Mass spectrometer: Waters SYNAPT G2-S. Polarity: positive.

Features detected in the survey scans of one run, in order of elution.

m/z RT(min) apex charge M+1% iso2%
338.159 16.24 2.7e2 - - -
681.489 16.24 2.6e2 - - -
165.111 16.26 4.1e2 - - -
663.444 16.26 3.6e2 1 55 -
413.260 16.26 3.1e2 - - -
282.089 16.27 5.3e2 - - -
392.238 16.27 4.5e2 - - -
637.456 16.27 3.0e2 - - -
539.149 16.27 2.9e2 - - -
310.164 16.27 2.4e2 - - -
420.237 16.27 2.4e2 - - -
133.062 16.29 5.7e2 - - -
516.529 16.29 4.7e2 - - -
332.349 16.29 2.8e2 - - -
488.504 16.31 4.3e2 - - -
430.434 16.31 3.3e2 - - -
209.163 16.31 2.7e2 - - -
363.306 16.31 2.6e2 - - -
327.963 16.31 2.5e2 - - -
782.146 16.33 2.9e2 - - -
365.151 16.33 2.2e2 - - -
472.445 16.34 4.4e2 - - -
280.094 16.34 2.5e2 - - -
429.234 16.36 3.2e2 - - -
783.140 16.36 2.9e2 - - -
183.191 16.38 2.9e2 - - -
490.051 16.38 2.4e2 - - -
741.486 16.38 2.4e2 - - -
363.367 16.39 4.7e2 - - -
542.558 16.39 4.0e2 - - -
659.467 16.39 2.5e2 - - -
523.592 16.39 2.5e2 - - -
345.150 16.39 2.3e2 - - -
282.047 16.42 5.9e2 - - -
631.108 16.42 4.1e2 - - -
418.235 16.42 3.4e2 - - -
180.100 16.42 3.2e2 - - -
208.094 16.42 2.8e2 - - -
294.170 16.42 2.5e2 - - -
315.082 16.44 4.8e2 - - -
312.151 16.44 4.5e2 - - -
373.181 16.44 2.8e2 - - -
163.074 16.44 2.3e2 - - -
240.229 16.46 5.9e2 - - -
637.459 16.46 4.4e2 - - -
278.097 16.46 4.2e2 - - -
615.172 16.46 3.9e2 - - -
295.125 16.46 3.8e2 - - -
652.562 16.46 3.3e2 - - -
332.352 16.46 3.3e2 - - -
792.664 16.46 3.1e2 - - -
302.099 16.46 2.9e2 - - -
318.073 16.46 2.8e2 - - -
213.110 16.46 2.6e2 - - -
125.106 16.46 2.5e2 - - -
502.491 16.47 5.4e2 - - -
504.101 16.47 5.4e2 - - -
417.029 16.47 5.3e2 - - -
332.304 16.47 4.0e2 - - -
324.983 16.47 3.6e2 - - -
310.163 16.47 3.1e2 - - -
360.383 16.47 2.9e2 - - -
266.116 16.47 2.9e2 - - -
125.069 16.47 2.3e2 - - -
489.048 16.49 4.8e2 - - -
500.474 16.49 3.8e2 - - -
360.082 16.49 3.4e2 - - -
520.130 16.49 3.3e2 - - -
231.248 16.49 3.0e2 - - -
746.550 16.49 2.5e2 - - -
404.090 16.49 2.3e2 - - -
287.091 16.49 2.2e2 - - -
247.037 16.51 4.7e2 - - -
692.593 16.51 4.3e2 - - -
334.132 16.51 3.5e2 - - -
417.118 16.51 2.4e2 - - -
764.207 16.53 4.4e2 - - -
359.117 16.53 4.3e2 - - -
283.086 16.53 3.7e2 - - -
346.341 16.53 3.5e2 - - -
294.069 16.53 3.5e2 - - -
242.280 16.53 2.9e2 - - -
413.261 16.53 2.3e2 - - -
473.129 16.54 3.9e2 - - -
283.047 16.54 3.8e2 - - -
154.084 16.54 3.3e2 - - -
303.063 16.54 3.3e2 - - -
391.205 16.54 2.9e2 - - -
593.433 16.54 2.7e2 - - -
308.021 16.54 2.5e2 - - -
342.013 16.56 5.1e2 - - -
304.057 16.56 4.8e2 - - -
346.127 16.56 4.4e2 - - -
346.342 16.56 3.3e2 - - -
214.250 16.56 3.3e2 - - -
512.408 16.56 3.1e2 - - -
136.060 16.56 2.8e2 - - -
817.648 16.56 2.4e2 - - -
182.079 16.58 5.2e2 - - -
282.088 16.58 4.6e2 - - -
707.584 16.58 3.9e2 - - -
725.510 16.58 3.2e2 - - -
133.084 16.58 2.6e2 - - -
814.593 16.58 2.4e2 - - -
331.057 16.59 5.5e2 - - -
416.032 16.59 5.3e2 - - -
204.981 16.59 3.4e2 - - -
155.069 16.59 2.5e2 - - -
663.440 16.59 2.4e2 - - -
359.119 16.61 4.7e2 - - -
681.562 16.61 4.5e2 - - -
446.129 16.61 4.5e2 - - -
430.083 16.61 3.9e2 - - -
346.067 16.61 3.5e2 - - -
577.118 16.61 3.3e2 - - -
345.153 16.61 2.6e2 - - -
373.181 16.61 2.6e2 - - -
374.372 16.61 2.5e2 - - -
168.046 16.61 2.4e2 - - -
578.117 16.61 2.3e2 - - -
571.593 16.63 5.1e2 - - -
423.158 16.63 4.4e2 - - -
283.044 16.63 3.9e2 - - -
658.502 16.63 3.5e2 - - -
651.561 16.63 3.1e2 - - -
600.458 16.63 3.1e2 - - -
286.307 16.63 3.0e2 - - -
637.959 16.63 2.8e2 - - -
365.106 16.63 2.2e2 - - -
632.106 16.65 4.6e2 - - -
209.170 16.65 4.6e2 - - -
703.531 16.65 3.8e2 - - -
637.296 16.65 3.3e2 - - -
542.551 16.65 3.1e2 - - -
395.161 16.65 3.1e2 - - -
321.125 16.65 2.5e2 - - -
782.139 16.66 5.6e2 - - -
615.445 16.66 3.6e2 - - -
291.991 16.66 3.0e2 - - -
710.198 16.66 2.5e2 - - -
423.471 16.66 2.3e2 - - -
171.147 16.69 4.8e2 - - -
539.160 16.69 4.2e2 - - -
403.105 16.69 3.2e2 - - -
618.340 16.69 2.7e2 - - -
633.106 16.71 3.2e2 - - -
632.100 16.71 2.8e2 - - -
261.128 16.71 2.3e2 - - -
230.137 16.73 3.7e2 - - -
209.009 16.73 3.5e2 - - -
431.076 16.73 3.2e2 - - -
468.382 16.73 2.7e2 - - -
312.358 16.76 5.0e2 - - -
357.067 16.76 3.9e2 - - -
127.073 16.76 3.7e2 - - -
343.988 16.76 3.4e2 - - -
248.056 16.76 2.5e2 - - -
417.123 16.76 2.2e2 - - -
267.994 16.78 2.5e2 - - -
178.871 16.78 2.3e2 - - -
792.660 16.78 2.3e2 - - -
422.466 16.79 4.9e2 - - -
139.121 16.79 4.1e2 - - -
473.131 16.79 3.0e2 - - -
403.408 16.79 3.0e2 - - -
332.996 16.79 2.4e2 - - -
838.226 16.81 3.5e2 - - -
659.467 16.81 3.0e2 - - -
363.307 16.81 2.4e2 - - -
411.135 16.81 2.4e2 - - -
482.397 16.81 2.4e2 - - -
329.099 16.81 2.3e2 - - -
579.419 16.81 2.3e2 - - -
242.280 16.83 3.8e2 - - -
474.995 16.83 2.4e2 - - -
539.154 16.85 5.5e2 - - -
416.034 16.85 5.1e2 - - -
424.197 16.85 4.0e2 - - -
526.424 16.86 2.6e2 - - -
407.331 16.86 2.4e2 - - -
199.178 16.88 3.3e2 - - -
531.524 16.88 3.2e2 - - -
253.224 16.90 2.8e2 - - -
651.563 16.90 2.7e2 - - -
708.584 16.91 2.6e2 - - -
308.020 16.91 2.5e2 - - -
440.168 16.93 4.2e2 - - -
407.180 16.93 3.1e2 - - -
523.594 16.93 3.0e2 - - -
355.365 16.93 2.5e2 - - -
125.106 16.93 2.4e2 - - -
703.537 16.93 2.4e2 - - -
473.127 16.96 5.5e2 - - -
691.589 16.96 5.3e2 - - -
180.099 16.96 3.8e2 - - -
521.130 16.96 2.9e2 - - -
294.070 16.96 2.8e2 - - -
667.468 16.96 2.5e2 - - -
376.095 16.96 2.4e2 - - -
209.162 16.96 2.3e2 - - -
348.321 16.98 5.0e2 - - -
207.030 16.98 4.7e2 - - -
763.197 16.98 4.1e2 - - -
144.100 16.98 2.7e2 - - -
148.085 16.98 2.3e2 - - -
208.094 16.98 2.2e2 - - -
282.048 16.99 5.9e2 - - -
593.432 16.99 3.2e2 - - -
346.128 16.99 3.1e2 - - -
803.232 17.01 2.8e2 - - -
845.685 17.01 2.5e2 - - -
387.094 17.01 2.3e2 - - -
266.116 17.01 2.3e2 - - -
540.157 17.01 2.2e2 - - -
221.081 17.03 5.7e2 - - -
577.117 17.03 3.5e2 - - -
230.139 17.03 3.4e2 - - -
155.068 17.03 2.4e2 - - -
376.097 17.03 2.2e2 - - -
231.063 17.05 5.3e2 - - -
170.127 17.05 2.9e2 - - -
423.161 17.05 2.5e2 - - -
282.051 17.06 4.4e2 - - -
519.131 17.06 3.5e2 - - -
401.979 17.06 2.2e2 - - -
231.248 17.06 2.2e2 - - -
417.029 17.08 4.1e2 - - -
702.524 17.08 2.5e2 - - -
416.029 17.10 5.0e2 - - -
334.133 17.10 2.9e2 - - -
154.085 17.10 2.8e2 - - -
152.069 17.10 2.6e2 - - -
333.049 17.10 2.3e2 - - -
308.023 17.10 2.2e2 - - -
651.558 17.11 3.0e2 - - -
529.509 17.11 2.9e2 - - -
310.198 17.11 2.7e2 - - -
556.433 17.11 2.3e2 - - -
403.099 17.13 4.8e2 - - -
801.226 17.13 4.3e2 - - -
709.119 17.13 3.5e2 - - -
639.270 17.13 3.1e2 - - -
230.136 17.13 2.9e2 - - -
429.234 17.13 2.8e2 - - -
303.062 17.15 3.1e2 - - -
280.113 17.15 2.6e2 - - -
333.063 17.17 2.5e2 - - -
552.632 17.18 2.7e2 - - -
217.102 17.20 4.1e2 - - -
691.593 17.20 3.8e2 - - -
408.358 17.20 3.5e2 - - -
504.105 17.20 3.5e2 - - -
660.477 17.20 2.3e2 - - -
472.445 17.23 5.8e2 - - -
140.000 17.23 3.7e2 - - -
373.183 17.23 2.8e2 - - -
280.092 17.23 2.6e2 - - -
682.570 17.23 2.4e2 - - -
144.100 17.25 3.7e2 - - -
332.349 17.25 2.7e2 - - -
208.095 17.25 2.4e2 - - -
725.512 17.25 2.3e2 - - -
286.306 17.26 2.3e2 - - -
440.173 17.26 2.2e2 - - -
522.591 17.28 5.4e2 - - -
389.090 17.28 4.1e2 - - -
708.112 17.28 2.3e2 - - -
283.045 17.30 5.0e2 - - -
502.491 17.30 3.8e2 - - -
633.108 17.30 3.6e2 - - -
360.333 17.30 3.6e2 - - -
430.086 17.30 2.7e2 - - -
381.246 17.30 2.7e2 - - -
333.061 17.30 2.4e2 - - -
403.091 17.30 2.3e2 - - -
127.074 17.32 2.8e2 - - -
681.484 17.32 2.5e2 - - -
277.102 17.32 2.4e2 - - -
182.055 17.32 2.3e2 - - -
570.450 17.32 2.2e2 - - -
416.029 17.33 4.6e2 - - -
342.015 17.33 3.7e2 - - -
363.371 17.33 3.2e2 - - -
692.588 17.33 2.5e2 - - -
360.083 17.33 2.4e2 - - -
183.192 17.35 3.3e2 - - -
637.454 17.35 2.3e2 2 104 -
429.083 17.37 5.9e2 - - -
491.049 17.37 2.5e2 - - -
792.660 17.37 2.4e2 - - -
801.224 17.38 3.7e2 - - -
269.019 17.40 3.1e2 - - -
659.468 17.40 2.5e2 2 67 -
304.986 17.40 2.4e2 - - -
209.168 17.42 4.3e2 - - -
651.553 17.42 3.1e2 - - -
375.212 17.42 2.9e2 - - -
474.466 17.42 2.5e2 - - -
332.303 17.44 3.4e2 - - -
345.150 17.44 2.2e2 - - -
709.127 17.44 2.2e2 - - -
242.280 17.45 2.7e2 - - -
346.128 17.45 2.4e2 - - -
418.237 17.47 3.3e2 - - -
615.947 17.47 2.8e2 - - -
614.477 17.47 2.7e2 - - -
334.128 17.47 2.6e2 - - -
170.127 17.50 5.3e2 - - -
185.078 17.50 2.8e2 - - -
409.176 17.50 2.6e2 - - -
689.199 17.50 2.4e2 - - -
416.033 17.52 5.2e2 - - -
667.582 17.52 3.0e2 - - -
803.243 17.52 2.5e2 - - -
374.336 17.52 2.2e2 - - -
505.099 17.53 3.4e2 - - -
690.188 17.53 2.6e2 - - -
403.106 17.55 3.7e2 - - -
333.015 17.55 2.6e2 - - -
111.090 17.57 5.4e2 - - -
781.148 17.57 5.3e2 - - -
283.048 17.57 3.0e2 - - -
129.100 17.60 3.7e2 - - -
615.170 17.60 3.6e2 - - -
348.318 17.60 2.6e2 - - -
403.093 17.60 2.5e2 - - -
253.224 17.62 2.9e2 - - -
517.538 17.62 2.5e2 - - -
334.136 17.64 2.3e2 - - -
708.128 17.65 3.4e2 - - -
312.153 17.65 3.0e2 - - -
240.227 17.65 2.6e2 - - -
544.162 17.65 2.3e2 - - -
547.356 17.67 2.2e2 - - -
503.095 17.69 4.0e2 - - -
838.222 17.69 2.2e2 - - -
295.126 17.70 4.0e2 - - -
709.114 17.72 3.1e2 - - -
277.102 17.74 3.4e2 - - -
526.424 17.74 2.5e2 - - -
392.241 17.77 5.3e2 - - -
312.359 17.77 4.1e2 - - -
763.213 17.77 4.1e2 - - -
247.036 17.77 2.7e2 - - -
307.058 17.77 2.5e2 - - -
571.920 17.77 2.4e2 - - -
802.224 17.78 3.0e2 - - -
727.220 17.78 3.0e2 - - -
637.459 17.78 2.9e2 - - -
417.028 17.80 3.5e2 - - -
707.582 17.80 3.3e2 - - -
304.058 17.80 3.3e2 - - -
512.407 17.80 2.6e2 - - -
571.597 17.82 2.3e2 - - -
803.234 17.84 3.8e2 1 44 -
651.559 17.84 2.3e2 - - -
295.122 17.85 2.7e2 - - -
242.280 17.85 2.5e2 - - -
488.502 17.87 5.3e2 - - -
164.969 17.87 3.1e2 - - -
321.128 17.89 3.0e2 - - -
725.212 17.89 2.9e2 - - -
333.008 17.89 2.4e2 - - -
663.447 17.89 2.4e2 - - -
247.037 17.90 3.5e2 - - -
231.063 17.90 2.4e2 - - -
269.018 17.92 2.9e2 - - -
788.886 17.92 2.7e2 - - -
430.434 17.92 2.3e2 - - -
577.121 17.94 2.3e2 - - -
529.516 17.96 2.3e2 - - -
253.224 17.96 2.2e2 - - -
634.104 17.97 3.5e2 - - -
615.173 17.97 3.2e2 - - -
637.295 17.97 2.6e2 - - -
635.102 17.97 2.4e2 - - -
363.367 17.99 4.9e2 - - -
143.029 17.99 3.3e2 - - -
217.101 17.99 2.7e2 - - -
804.235 17.99 2.5e2 - - -
403.408 17.99 2.5e2 - - -
371.061 17.99 2.3e2 - - -
332.352 18.01 3.4e2 - - -
792.666 18.04 2.7e2 - - -
591.377 18.04 2.2e2 - - -
183.192 18.04 2.2e2 - - -
429.083 18.05 6.0e2 - - -
178.872 18.05 5.2e2 - - -
375.093 18.05 5.0e2 - - -
837.232 18.05 4.8e2 - - -
307.051 18.05 3.6e2 - - -
539.153 18.05 3.2e2 - - -
127.074 18.05 2.4e2 - - -
360.332 18.05 2.4e2 - - -
261.126 18.05 2.4e2 - - -
230.136 18.05 2.3e2 - - -
725.221 18.07 6.0e2 - - -
277.101 18.07 3.9e2 - - -
343.012 18.07 2.7e2 - - -
282.091 18.07 2.7e2 - - -
